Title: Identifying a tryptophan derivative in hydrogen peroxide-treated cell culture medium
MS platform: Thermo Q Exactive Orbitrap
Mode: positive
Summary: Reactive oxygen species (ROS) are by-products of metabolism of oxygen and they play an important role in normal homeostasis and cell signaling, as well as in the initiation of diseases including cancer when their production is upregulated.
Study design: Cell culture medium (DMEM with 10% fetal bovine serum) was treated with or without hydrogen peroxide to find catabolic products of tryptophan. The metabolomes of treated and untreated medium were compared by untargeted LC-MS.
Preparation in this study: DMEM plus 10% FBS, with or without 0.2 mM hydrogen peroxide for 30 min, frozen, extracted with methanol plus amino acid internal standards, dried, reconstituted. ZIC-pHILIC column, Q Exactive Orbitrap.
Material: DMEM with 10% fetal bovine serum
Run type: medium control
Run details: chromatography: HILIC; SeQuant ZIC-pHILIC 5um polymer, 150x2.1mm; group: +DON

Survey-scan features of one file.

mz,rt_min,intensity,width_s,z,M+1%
166.0940,11.06,8.0e4,10,-,-
111.0555,11.06,7.4e4,26,-,-
112.0872,11.06,7.0e4,18,-,-
100.1125,11.06,6.8e4,26,-,-
190.1067,11.06,6.0e4,24,-,-
120.0949,11.06,5.8e4,10,-,-
435.0565,11.06,5.4e4,10,-,-
233.0760,11.06,5.1e4,8,-,-
200.0401,11.06,4.8e4,10,-,-
172.1158,11.06,4.3e4,13,-,-
399.0798,11.06,4.1e4,7,-,-
190.0705,11.06,4.0e4,7,-,-
125.0709,11.06,3.8e4,8,-,-
200.0660,11.06,3.8e4,6,-,-
386.1448,11.06,3.6e4,10,-,-
180.9499,11.06,3.0e4,8,-,-
294.0905,11.09,1.1e5,9,-,-
330.1383,11.09,6.1e4,15,-,-
163.0878,11.09,4.2e4,7,-,-
218.1530,11.09,3.6e4,7,-,-
143.0188,11.09,3.6e4,6,-,-
534.2528,11.09,3.1e4,8,-,-
157.0735,11.11,2.2e5,21,-,-
184.0450,11.11,1.0e5,11,-,-
209.0771,11.11,8.2e4,14,-,-
195.0872,11.11,8.0e4,11,-,-
141.0506,11.11,7.7e4,29,-,-
124.0412,11.11,6.7e4,25,-,-
186.0660,11.11,6.7e4,12,-,-
141.9989,11.11,4.5e4,5,-,-
156.1109,11.13,2.4e5,8,-,-
156.0402,11.13,2.2e5,10,-,-
118.0557,11.13,1.2e5,21,-,-
354.1248,11.13,9.8e4,7,-,-
600.2819,11.13,8.8e4,29,-,-
162.9841,11.13,8.3e4,11,-,-
203.0433,11.13,8.1e4,14,-,-
118.1019,11.13,7.7e4,6,-,-
103.0505,11.13,7.6e4,13,-,-
582.2712,11.13,5.4e4,17,-,-
297.1294,11.13,4.9e4,7,-,-
292.0740,11.13,4.3e4,15,-,-
110.0273,11.15,4.0e5,10,-,-
158.1284,11.15,2.2e5,13,-,-
338.1545,11.15,9.4e4,10,-,-
370.1020,11.15,7.2e4,5,-,-
212.0304,11.15,5.5e4,13,-,-
213.0934,11.15,5.3e4,12,-,-
122.0966,11.15,4.7e4,16,-,-
129.1387,11.15,4.3e4,8,-,-
88.0435,11.17,4.2e5,9,-,-
134.9817,11.17,2.8e5,10,-,-
174.1159,11.17,1.7e5,13,-,-
88.1032,11.17,1.3e5,12,-,-
146.1649,11.17,1.1e5,26,-,-
347.1293,11.17,1.0e5,12,-,-
376.1746,11.17,6.5e4,16,-,-
182.1032,11.17,5.6e4,11,-,-
363.1069,11.17,5.2e4,9,-,-
520.1966,11.17,4.8e4,9,-,-
228.1950,11.17,4.3e4,20,-,-
157.0481,11.20,3.7e5,13,-,-
203.2223,11.20,3.7e5,29,-,-
347.1419,11.20,2.9e5,7,-,-
175.0893,11.20,2.2e5,14,-,-
325.1475,11.20,2.1e5,12,-,-
514.1927,11.20,1.2e5,6,-,-
136.0705,11.20,1.2e5,12,-,-
171.0759,11.20,1.2e5,20,-,-
250.0500,11.20,1.1e5,16,-,-
85.0757,11.20,9.0e4,13,-,-
130.9666,11.20,7.0e4,23,-,-
90.0625,11.20,6.1e4,15,-,-
326.1070,11.20,6.0e4,9,-,-
100.0299,11.20,5.0e4,15,-,-
130.0765,11.20,5.0e4,13,-,-
173.0713,11.22,3.4e5,13,-,-
153.0965,11.22,2.6e5,14,-,-
230.0697,11.22,2.5e5,12,-,-
492.2105,11.22,2.0e5,11,-,-
158.1285,11.22,1.9e5,9,-,-
476.2328,11.22,1.7e5,8,-,-
341.1249,11.22,1.7e5,11,-,-
151.5741,11.22,1.5e5,8,-,-
316.1728,11.22,1.3e5,11,-,-
88.0132,11.22,1.2e5,14,-,-
152.6139,11.22,1.2e5,11,-,-
218.0642,11.22,1.1e5,12,-,-
498.2146,11.22,1.1e5,6,-,-
302.1746,11.22,1.0e5,11,-,-
324.1564,11.22,9.8e4,11,-,-
175.0713,11.22,9.6e4,13,-,-
353.4314,11.22,9.4e4,34,-,-
904.7818,11.22,9.1e4,18,-,-
272.0921,11.22,8.4e4,10,-,-
151.5786,11.22,8.4e4,15,-,-
186.9384,11.22,8.2e4,16,-,-
369.1235,11.22,7.3e4,10,-,-
152.6094,11.22,7.3e4,10,-,-
129.0843,11.22,6.9e4,12,-,-
